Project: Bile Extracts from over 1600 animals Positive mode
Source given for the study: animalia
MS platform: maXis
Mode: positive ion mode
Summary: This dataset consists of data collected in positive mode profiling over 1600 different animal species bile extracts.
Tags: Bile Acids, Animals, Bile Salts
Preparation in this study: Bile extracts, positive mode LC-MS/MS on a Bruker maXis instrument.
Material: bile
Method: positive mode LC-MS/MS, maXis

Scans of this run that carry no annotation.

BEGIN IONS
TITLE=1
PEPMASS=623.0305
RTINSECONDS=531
623.0361 100
540.0074 93
477.9921 52
216.9238 36
393.9752 34
558.0206 30
475.9910 27
455.9880 24
415.9763 24
331.9561 21
226.9490 17
413.9736 17
158.9651 16
353.9471 12
END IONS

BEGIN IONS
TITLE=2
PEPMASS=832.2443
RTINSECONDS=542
355.0718 100
299.0612 96
239.0933 84
359.0275 46
167.0565 46
225.0437 39
356.0668 39
226.9508 33
285.0133 24
300.0599 24
240.0961 24
301.0583 23
416.0343 19
415.0282 18
END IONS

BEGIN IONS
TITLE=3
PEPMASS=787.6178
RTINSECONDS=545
405.3090 100
184.0730 79
406.3136 29
423.3185 20
424.3242 5
446.3259 4
407.3225 4
185.0744 4
146.9823 3
226.9547 3
END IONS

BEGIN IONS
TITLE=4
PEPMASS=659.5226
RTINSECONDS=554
659.5152 100
657.5074 22
321.2289 8
351.2473 6
158.9641 6
321.2067 5
321.2565 5
657.4268 5
226.9486 4
377.2350 4
216.9163 4
270.9767 4
656.4980 3
377.2676 3
END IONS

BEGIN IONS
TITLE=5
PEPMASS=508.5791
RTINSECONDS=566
508.5789 100
142.9387 15
285.3397 5
226.9543 5
105.0709 4
182.1524 4
167.0051 4
271.3205 4
303.2207 4
372.2053 4
184.8965 4
132.9863 3
END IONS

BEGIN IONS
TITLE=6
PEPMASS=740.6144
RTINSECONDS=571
672.6257 100
673.6293 31
674.6356 15
200.9508 10
270.9781 8
673.4879 8
226.9491 7
216.9223 7
674.5880 5
158.9686 4
737.5131 4
737.5898 4
176.0600 3
613.4454 3
END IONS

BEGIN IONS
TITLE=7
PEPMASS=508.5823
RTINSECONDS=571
508.5808 100
135.0095 5
176.0666 4
256.3152 4
284.3388 4
182.9060 3
216.9257 3
142.9450 3
END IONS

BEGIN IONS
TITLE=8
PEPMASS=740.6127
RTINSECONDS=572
672.6270 100
673.6218 47
674.6327 12
200.9468 8
226.9511 7
325.2102 6
270.9855 5
737.5952 4
158.9681 4
216.9303 3
613.4679 3
164.9228 3
673.4760 3
738.5570 3
END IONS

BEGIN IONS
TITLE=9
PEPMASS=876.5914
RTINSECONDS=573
158.9634 100
226.9513 86
672.6278 22
146.9820 21
216.9251 11
673.6226 11
135.0055 11
336.9364 9
227.9567 9
808.6042 8
809.5848 8
218.9177 7
808.5479 7
625.5333 7
END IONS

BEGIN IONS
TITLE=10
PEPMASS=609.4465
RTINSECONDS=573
200.9526 100
225.1116 40
609.4514 28
283.2575 18
270.9748 12
134.9996 11
607.4946 10
225.0525 8
158.9653 8
216.9225 8
270.9529 7
226.9550 7
164.9302 7
201.9543 6
END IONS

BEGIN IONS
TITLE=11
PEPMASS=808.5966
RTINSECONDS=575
672.6256 100
673.6298 45
146.9822 11
625.5229 10
674.6379 9
226.9547 6
216.9286 6
200.9505 5
673.5266 4
626.5338 4
158.9655 4
674.5741 4
218.9194 4
749.5258 3
END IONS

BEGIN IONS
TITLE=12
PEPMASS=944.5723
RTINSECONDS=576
226.9513 100
158.9655 24
294.9385 11
673.6340 6
672.6228 6
216.9218 5
227.9630 5
200.9524 3
672.5334 3
227.9375 2
228.9473 2
808.5884 2
672.4637 2
END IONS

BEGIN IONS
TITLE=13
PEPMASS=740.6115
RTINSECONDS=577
672.6216 100
673.6272 42
674.6329 12
674.5870 6
672.4764 4
216.9230 3
200.9442 3
672.3976 3
336.9375 2
END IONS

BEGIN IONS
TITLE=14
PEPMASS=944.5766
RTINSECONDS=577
226.9506 100
158.9639 23
672.6192 10
294.9425 7
673.6036 6
227.9504 5
808.5967 4
270.9685 4
749.4992 3
672.5574 3
216.9267 2
336.9269 2
672.5129 2
472.8774 2
END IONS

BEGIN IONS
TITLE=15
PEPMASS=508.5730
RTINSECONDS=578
135.0073 100
176.0604 97
256.3007 75
284.3161 64
96.0447 60
169.0125 58
END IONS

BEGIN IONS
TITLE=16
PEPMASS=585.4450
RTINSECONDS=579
585.4464 100
529.3824 15
529.3538 10
135.0059 10
184.8815 7
244.9559 7
158.9442 7
548.5889 6
583.8635 6
216.9068 6
164.9178 6
158.9664 6
226.9503 5
245.1073 5
END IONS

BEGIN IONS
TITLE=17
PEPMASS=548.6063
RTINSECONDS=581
548.6109 100
226.9546 17
216.9225 15
546.6059 12
296.3415 9
158.9624 8
260.9023 5
218.9211 5
208.8974 5
148.9406 4
298.3234 4
END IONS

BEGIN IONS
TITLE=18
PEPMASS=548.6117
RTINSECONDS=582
548.6065 100
216.9254 21
158.9574 9
149.0142 6
546.6161 6
176.0674 6
546.5692 6
174.9534 6
298.3549 5
226.9424 5
546.4413 5
546.4105 5
218.9102 5
546.5065 5
END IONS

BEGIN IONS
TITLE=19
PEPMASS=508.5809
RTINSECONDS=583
176.0629 100
135.0039 81
317.2008 55
283.2754 48
END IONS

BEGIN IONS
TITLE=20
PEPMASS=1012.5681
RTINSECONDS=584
226.9505 100
158.9630 22
672.6158 14
294.9424 10
362.9274 6
200.9508 5
336.9166 4
673.6281 4
216.9133 4
808.5968 3
227.9566 3
295.9402 3
270.9843 3
472.9142 3
END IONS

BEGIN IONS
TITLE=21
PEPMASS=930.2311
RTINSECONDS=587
930.2299 100
216.9213 51
226.9441 37
200.9445 17
218.9153 16
913.1754 15
672.6353 14
270.9775 9
260.9509 9
587.3900 7
158.9606 7
284.8813 6
359.0228 6
243.9446 6
END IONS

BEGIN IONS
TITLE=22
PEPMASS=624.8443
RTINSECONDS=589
622.0316 100
216.9239 32
623.0359 29
158.9625 27
226.9486 22
540.0001 17
621.9366 7
477.9896 6
333.2471 6
622.9059 6
415.9568 5
218.9261 5
557.9915 5
393.9883 5
END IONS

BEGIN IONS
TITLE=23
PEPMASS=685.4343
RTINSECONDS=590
685.4338 100
216.9246 1
END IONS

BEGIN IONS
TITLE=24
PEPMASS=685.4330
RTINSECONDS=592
685.4329 100
615.4978 1
END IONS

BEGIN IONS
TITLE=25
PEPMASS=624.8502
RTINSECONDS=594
622.0298 100
226.9496 37
216.9248 29
540.0024 21
623.0376 21
158.9644 15
541.0140 11
218.9206 10
477.9975 10
393.9827 7
475.9661 6
226.9123 5
558.0012 5
558.0361 5
END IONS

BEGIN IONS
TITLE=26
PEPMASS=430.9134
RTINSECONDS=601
158.9660 100
226.9503 20
158.9366 11
226.9258 9
159.9632 5
END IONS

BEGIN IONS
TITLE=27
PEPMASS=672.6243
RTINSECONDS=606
672.6290 100
200.9540 16
233.0775 15
270.9734 14
226.9510 13
603.4716 12
158.9682 11
216.9215 10
603.5038 10
218.9224 8
135.0054 8
601.4422 7
308.1486 6
336.9226 6
END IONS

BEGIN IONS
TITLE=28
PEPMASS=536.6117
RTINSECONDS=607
536.6104 100
284.3358 6
135.0045 5
282.2810 4
298.3307 4
216.9226 2
275.1352 2
270.9781 2
END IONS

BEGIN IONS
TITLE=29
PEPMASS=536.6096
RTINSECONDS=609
536.6102 100
135.0047 6
200.9127 4
256.2655 3
298.3450 3
260.9597 2
264.2596 2
284.3365 2
312.3315 2
END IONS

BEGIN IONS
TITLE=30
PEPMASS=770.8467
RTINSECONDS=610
226.9516 100
158.9628 15
362.9245 13
294.9408 10
226.9025 7
430.9106 6
200.9478 4
553.4597 4
218.9211 4
134.9874 3
243.9278 2
638.2259 2
216.9197 2
204.9858 2
END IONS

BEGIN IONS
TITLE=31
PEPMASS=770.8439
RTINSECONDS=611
226.9487 100
158.9641 17
362.9249 11
430.9100 7
294.9432 6
216.9190 5
147.1133 3
227.9613 3
226.8667 3
226.8852 3
228.9428 3
292.9529 3
181.0502 3
123.1203 2
END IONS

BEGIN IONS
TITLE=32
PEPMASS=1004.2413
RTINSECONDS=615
1004.2421 100
226.9511 68
270.9744 17
158.9605 13
362.9212 9
460.8611 8
216.9234 8
200.9545 8
1002.6964 7
355.0558 7
396.8753 7
430.9006 6
686.6690 6
216.8857 6
END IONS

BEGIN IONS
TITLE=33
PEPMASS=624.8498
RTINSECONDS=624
622.0317 100
226.9522 56
540.0120 26
158.9625 22
623.0212 19
216.9220 18
421.2314 10
477.9795 10
558.0107 8
218.9264 7
255.1054 7
475.9975 7
311.2979 7
288.0002 4
END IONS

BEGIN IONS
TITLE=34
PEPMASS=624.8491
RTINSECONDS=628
622.0371 100
226.9498 47
216.9190 39
158.9692 28
623.0344 25
540.0079 16
477.9886 11
200.9512 9
218.9210 8
558.0131 7
510.2760 7
352.8972 7
340.3516 6
331.9466 6
END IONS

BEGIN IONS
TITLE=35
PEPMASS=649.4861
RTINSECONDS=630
281.1384 100
226.9530 25
282.1404 21
279.1176 14
158.9669 11
264.2658 10
270.9834 8
244.9778 8
368.3771 7
284.3123 6
281.0681 6
312.0216 5
267.1254 5
280.1516 5
END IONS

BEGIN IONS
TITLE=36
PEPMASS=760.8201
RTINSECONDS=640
226.9526 100
184.0765 53
216.9256 48
158.9668 15
200.9544 12
352.8962 11
135.0033 9
362.9320 9
218.9190 7
270.9695 7
216.8738 6
226.9149 6
284.9620 6
420.8950 6
END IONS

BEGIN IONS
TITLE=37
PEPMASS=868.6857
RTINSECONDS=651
226.9497 100
270.9745 19
362.9277 17
430.9113 17
460.8808 12
703.5546 9
421.2975 8
200.9518 7
324.8949 7
255.9853 7
498.9071 7
462.8638 6
216.9229 6
392.8905 6
END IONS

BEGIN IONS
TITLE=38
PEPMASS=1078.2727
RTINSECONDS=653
1078.2627 100
226.9525 76
430.9166 22
362.9289 14
158.9652 12
270.9784 10
362.8946 9
216.9210 9
216.8933 8
488.8584 7
808.5695 7
227.9555 7
450.9941 7
294.9507 7
END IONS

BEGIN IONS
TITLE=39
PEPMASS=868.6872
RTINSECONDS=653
226.9507 100
868.6896 33
294.9407 12
158.9598 11
430.9253 11
362.9209 11
298.0167 9
430.9070 9
270.9583 8
421.2105 8
243.0650 8
200.9524 7
258.9631 7
216.9137 6
END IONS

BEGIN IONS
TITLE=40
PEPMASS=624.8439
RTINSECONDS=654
622.0342 100
216.9240 31
226.9507 28
540.0078 21
158.9602 15
623.0297 13
477.9801 9
476.0000 8
393.9709 8
200.9559 8
283.9446 7
510.2717 7
622.9423 7
148.9365 6
END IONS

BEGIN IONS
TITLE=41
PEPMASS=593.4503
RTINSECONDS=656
225.1107 100
593.4552 23
226.1136 15
227.1169 3
135.1138 3
147.1038 3
109.0998 3
226.9450 3
200.9556 3
324.9026 2
END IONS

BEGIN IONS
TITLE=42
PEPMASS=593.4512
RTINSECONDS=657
225.1109 100
593.4470 22
226.1134 13
147.1184 5
161.1356 3
158.9659 3
227.1090 3
END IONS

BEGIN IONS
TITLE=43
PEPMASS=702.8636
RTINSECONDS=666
226.9528 100
158.9650 31
362.9282 10
294.9409 8
226.8892 4
321.2431 3
227.9539 2
END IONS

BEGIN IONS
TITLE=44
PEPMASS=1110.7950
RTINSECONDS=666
226.9510 100
430.9148 75
362.9279 49
498.8935 41
702.8489 28
566.8734 20
634.8783 17
227.9465 12
362.8636 10
294.9341 10
431.9262 10
404.9179 10
312.0075 9
270.9804 8
END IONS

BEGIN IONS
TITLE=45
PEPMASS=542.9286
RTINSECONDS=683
135.0016 100
200.9528 25
270.9734 22
270.9386 8
226.9538 7
256.2604 7
210.0492 6
176.0706 6
369.2598 6
135.9966 5
169.9695 5
343.0147 5
END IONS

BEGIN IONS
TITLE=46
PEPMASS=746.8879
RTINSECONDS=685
270.9723 100
226.9505 65
135.0007 47
200.9530 41
158.9628 13
336.9435 13
406.9440 13
404.9089 12
269.9950 12
202.9959 11
336.9148 9
272.9757 9
474.9299 8
271.9780 7
END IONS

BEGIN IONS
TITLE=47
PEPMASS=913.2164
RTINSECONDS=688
913.2149 100
911.2152 98
226.9512 37
158.9675 20
200.9529 11
406.9517 9
910.9207 8
239.0956 7
134.9994 7
911.0571 7
227.0344 7
434.9917 6
362.9169 5
300.0433 5
END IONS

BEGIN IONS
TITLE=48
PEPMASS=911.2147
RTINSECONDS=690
911.2145 100
226.9520 34
359.0299 11
355.0614 11
239.0949 10
431.0776 9
356.0666 9
362.9238 9
158.9656 8
300.0621 8
299.0591 7
241.0940 7
430.9025 7
357.0690 7
END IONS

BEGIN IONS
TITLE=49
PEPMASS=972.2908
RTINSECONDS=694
226.9483 100
430.9092 49
362.9233 42
498.9065 16
294.9395 11
158.9671 10
135.0033 7
566.8823 7
634.8754 6
270.9836 5
437.1579 5
227.9472 4
141.9837 4
913.0631 4
END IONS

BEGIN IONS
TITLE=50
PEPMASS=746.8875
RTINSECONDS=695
270.9807 100
135.0018 54
200.9518 47
226.9501 41
336.9216 13
158.9668 13
201.9542 11
268.9613 11
226.9009 10
336.9772 9
271.9828 9
406.9562 9
362.9144 8
202.9864 8
END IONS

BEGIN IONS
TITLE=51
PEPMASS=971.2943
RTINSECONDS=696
226.9524 100
362.9236 51
430.9071 46
158.9607 17
498.8999 17
294.9325 13
135.0056 12
270.9758 6
363.9351 6
634.8724 6
644.2772 5
162.0601 5
156.9885 5
294.8841 4
END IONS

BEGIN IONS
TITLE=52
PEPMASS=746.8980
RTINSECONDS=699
270.9808 100
226.9548 60
200.9515 44
135.0011 40
336.9213 22
158.9655 16
406.9495 12
310.9635 11
745.3624 9
474.9497 8
353.2397 7
134.9760 7
509.2057 7
447.9030 6
END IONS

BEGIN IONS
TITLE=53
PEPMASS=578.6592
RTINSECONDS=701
578.6576 100
508.2701 22
511.2719 12
509.2494 11
510.2772 10
158.9750 8
226.9530 7
107.9706 5
274.0733 5
576.3086 5
304.9200 5
END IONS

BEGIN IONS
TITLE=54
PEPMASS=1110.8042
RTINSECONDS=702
226.9515 100
430.9199 61
362.9282 56
498.9053 36
634.8685 20
566.9021 14
294.9330 13
702.8710 12
158.9727 12
498.8499 8
363.9396 8
270.9676 7
702.8071 7
422.9428 6
END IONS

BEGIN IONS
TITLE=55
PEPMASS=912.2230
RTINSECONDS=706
912.2192 100
226.9523 32
239.0986 11
362.9322 9
299.0387 8
270.9821 8
294.9397 8
200.9494 7
357.0705 6
299.0621 6
359.0431 6
241.0875 5
355.0544 5
336.9182 5
END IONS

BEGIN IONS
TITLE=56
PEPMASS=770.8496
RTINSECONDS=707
226.9496 100
158.9638 16
362.9218 13
294.9360 12
430.9058 5
227.9517 5
700.6219 3
700.6519 3
706.6010 2
END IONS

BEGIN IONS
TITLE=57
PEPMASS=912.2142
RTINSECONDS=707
912.2072 100
226.9549 53
158.9651 30
362.9289 17
299.0589 12
200.9556 11
270.9803 10
360.0090 10
359.0270 9
312.0395 9
404.9217 8
432.0815 8
228.9543 8
225.0424 8
END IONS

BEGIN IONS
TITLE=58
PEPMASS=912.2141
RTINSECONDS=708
912.2104 100
226.9523 57
158.9599 32
200.9523 15
135.0061 13
298.0195 12
357.0433 12
357.0750 12
239.0897 11
355.0707 10
294.9336 9
225.0368 9
508.2151 9
269.9987 9
END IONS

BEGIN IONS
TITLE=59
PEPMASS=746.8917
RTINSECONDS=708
270.9749 100
135.0025 67
200.9519 56
226.9464 43
158.9637 20
134.0180 16
336.9225 12
362.9221 11
271.9787 9
340.0356 9
406.9296 8
202.9906 7
404.9782 7
200.9195 7
END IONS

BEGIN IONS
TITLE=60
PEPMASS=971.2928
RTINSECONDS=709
226.9510 100
362.9238 45
430.9066 34
294.9338 20
566.8864 19
270.9818 9
158.9627 8
498.9107 7
363.9368 5
913.6627 5
227.9256 5
463.2069 5
363.9046 4
701.6274 4
END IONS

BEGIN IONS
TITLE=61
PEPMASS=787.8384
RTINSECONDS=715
226.9516 100
184.0723 56
158.9657 31
243.9447 29
176.0647 16
135.0017 13
294.9343 12
270.9526 10
315.0064 10
107.9713 9
311.0014 9
313.9985 9
244.9730 9
200.9471 8
END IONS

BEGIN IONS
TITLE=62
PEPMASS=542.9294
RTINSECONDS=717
135.0040 100
200.9508 29
270.9782 15
158.9586 8
204.0690 7
204.9925 7
202.9908 6
200.9237 4
226.9539 4
284.2881 4
134.0153 4
311.3049 4
272.9477 4
END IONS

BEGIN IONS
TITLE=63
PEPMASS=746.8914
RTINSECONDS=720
270.9782 100
200.9531 52
226.9554 32
158.9649 24
135.0074 23
381.2469 13
269.9836 9
162.0457 8
271.9831 8
294.9242 8
336.9246 7
227.9536 7
362.9215 6
382.2727 6
END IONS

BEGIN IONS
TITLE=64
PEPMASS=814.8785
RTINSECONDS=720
270.9774 100
226.9510 49
135.0024 27
200.9501 24
158.9658 19
362.9240 15
294.9414 13
272.9798 11
269.9986 11
406.9569 10
474.9251 10
271.9901 9
406.9321 8
336.9273 7
END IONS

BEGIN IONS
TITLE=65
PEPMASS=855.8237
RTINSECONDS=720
226.9512 100
158.9647 21
430.9078 17
243.9404 16
362.9210 15
294.9253 14
447.9245 13
312.0464 12
270.9742 9
135.0040 9
448.9028 8
379.9240 8
310.9667 7
227.9604 7
END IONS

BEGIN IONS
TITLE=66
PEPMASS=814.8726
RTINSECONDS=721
270.9779 100
226.9494 43
135.0033 34
200.9496 26
336.9246 17
158.9650 8
269.9957 8
294.9400 6
406.9315 6
362.9165 6
407.9549 6
271.9736 5
271.1411 4
542.9573 4
END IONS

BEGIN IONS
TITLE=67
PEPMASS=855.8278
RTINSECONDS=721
226.9504 100
294.9375 24
430.9156 22
243.9372 22
158.9643 19
379.9191 16
362.9147 16
312.0376 15
244.9790 11
270.9788 10
315.0148 10
518.9443 8
135.0088 7
363.9340 7
END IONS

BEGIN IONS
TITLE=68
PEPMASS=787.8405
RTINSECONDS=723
226.9493 100
184.0729 81
243.9406 21
294.9319 15
158.9650 15
312.0482 12
200.9523 11
174.9530 11
447.9146 10
146.9838 9
244.9728 9
270.9575 9
362.9139 8
379.8955 8
END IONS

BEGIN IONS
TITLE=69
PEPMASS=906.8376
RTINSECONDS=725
226.9517 100
362.9261 31
430.9129 23
294.9391 12
158.9648 10
498.8935 5
227.9518 5
200.9553 4
226.8722 2
634.8403 2
498.8428 2
135.0012 2
216.9259 2
362.8406 2
END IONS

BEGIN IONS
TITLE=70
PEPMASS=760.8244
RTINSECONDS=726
184.0728 100
226.9545 54
216.9219 22
158.9656 12
200.9543 9
218.9202 8
352.8891 8
362.9229 7
185.0771 6
200.8997 5
420.8886 5
294.9320 4
243.9514 4
218.8784 4
END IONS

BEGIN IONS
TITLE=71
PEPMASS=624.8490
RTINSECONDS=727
622.0283 100
226.9523 65
540.0145 22
216.9215 21
158.9635 17
623.0413 13
475.9865 11
218.9192 11
477.9886 10
393.9743 9
200.9544 7
352.9000 7
622.9653 7
413.9747 7
END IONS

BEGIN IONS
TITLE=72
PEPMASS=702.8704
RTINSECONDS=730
226.9516 100
158.9650 32
184.0742 24
362.9265 7
227.9543 6
294.9362 6
337.2403 4
430.8968 3
291.9040 3
362.8592 3
200.9460 3
226.8758 2
END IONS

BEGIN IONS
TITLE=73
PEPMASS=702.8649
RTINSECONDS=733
226.9514 100
158.9651 21
362.9251 12
430.9138 5
294.9415 4
184.0736 4
227.9518 3
228.9555 3
END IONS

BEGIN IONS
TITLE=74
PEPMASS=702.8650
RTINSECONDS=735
226.9518 100
158.9656 25
362.9272 11
430.9131 4
227.9536 4
184.0717 3
294.9362 3
END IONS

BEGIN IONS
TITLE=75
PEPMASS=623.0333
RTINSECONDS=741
540.0023 100
623.0301 97
558.0186 46
477.9887 41
455.9856 29
393.9696 27
413.9790 26
415.9686 23
475.9989 17
478.9752 13
204.9736 12
371.9555 11
541.0125 11
353.9514 10
END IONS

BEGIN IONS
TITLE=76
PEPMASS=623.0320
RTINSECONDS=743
623.0274 100
540.0057 98
477.9887 35
393.9710 34
455.9876 25
558.0040 25
475.9963 22
413.9773 17
415.9727 13
540.9990 12
331.9433 12
289.9475 11
287.9451 10
351.9579 10
END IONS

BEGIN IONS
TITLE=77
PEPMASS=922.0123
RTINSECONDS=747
922.0101 100
301.1406 37
236.9117 7
620.6938 5
302.1441 4
644.0279 4
462.8297 4
END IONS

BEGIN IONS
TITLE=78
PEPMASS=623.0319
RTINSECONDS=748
540.0082 100
623.0305 82
477.9883 39
558.0178 31
455.9843 19
475.9950 19
393.9692 18
541.0057 15
331.9554 12
415.9737 10
413.9669 10
351.9451 8
478.9922 8
289.9440 7
END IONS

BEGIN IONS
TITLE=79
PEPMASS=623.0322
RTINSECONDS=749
540.0066 100
623.0302 91
477.9901 40
558.0156 31
475.9893 23
455.9837 22
393.9647 19
331.9545 16
413.9746 15
541.0145 13
415.9730 13
457.9827 10
351.9604 9
289.9476 7
END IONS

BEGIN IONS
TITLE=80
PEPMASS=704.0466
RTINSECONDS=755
644.0133 100
643.9598 18
645.0217 15
184.0737 6
101.0722 5
622.0184 5
610.9801 5
675.7537 5
321.8751 5
318.9593 5
543.3563 5
248.9729 4
643.8375 4
167.0750 4
END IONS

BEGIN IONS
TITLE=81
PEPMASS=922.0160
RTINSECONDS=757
922.0193 100
301.1424 41
302.1423 6
301.0917 4
789.9657 4
677.9994 3
622.0170 3
644.0175 3
623.0427 3
643.9672 3
790.0073 3
670.6437 2
644.9984 2
704.7334 2
END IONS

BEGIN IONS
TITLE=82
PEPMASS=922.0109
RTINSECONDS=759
922.0112 100
301.1426 39
302.1478 8
301.0981 6
622.0262 4
790.0312 4
677.9163 4
565.9703 3
355.8721 2
699.2225 2
499.1621 2
789.9573 2
723.6243 2
683.9699 2
END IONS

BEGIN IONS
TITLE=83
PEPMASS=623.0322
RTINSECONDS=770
540.0059 100
623.0305 88
477.9900 36
558.0169 34
393.9700 24
475.9937 23
455.9877 21
413.9773 19
415.9718 15
331.9528 14
541.0101 11
351.9616 9
289.9433 8
478.9841 6
END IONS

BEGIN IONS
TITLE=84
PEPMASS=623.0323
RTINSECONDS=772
540.0059 100
623.0312 95
477.9910 43
558.0179 35
455.9883 24
393.9713 23
475.9940 21
331.9505 17
413.9749 16
541.0060 14
415.9709 13
351.9608 9
457.9797 8
353.9574 8
END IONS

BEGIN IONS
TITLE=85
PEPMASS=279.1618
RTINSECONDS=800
149.0218 100
150.0305 14
167.0174 11
121.0263 9
107.0880 8
191.0768 7
223.1562 7
105.0582 6
132.8272 6
213.0383 6
203.9419 5
180.0821 5
190.9703 5
183.9046 5
END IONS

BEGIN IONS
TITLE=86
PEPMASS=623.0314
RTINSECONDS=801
540.0078 100
623.0321 92
477.9883 37
558.0170 32
455.9884 25
393.9728 25
475.9940 23
413.9758 14
541.0103 14
415.9691 13
331.9536 12
351.9594 10
457.9817 8
289.9424 6
END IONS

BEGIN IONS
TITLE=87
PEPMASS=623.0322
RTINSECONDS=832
540.0058 100
623.0328 89
477.9901 45
558.0179 33
393.9697 23
475.9934 21
455.9861 18
413.9790 16
541.0085 14
415.9731 13
331.9538 12
351.9613 9
289.9425 8
287.9488 7
END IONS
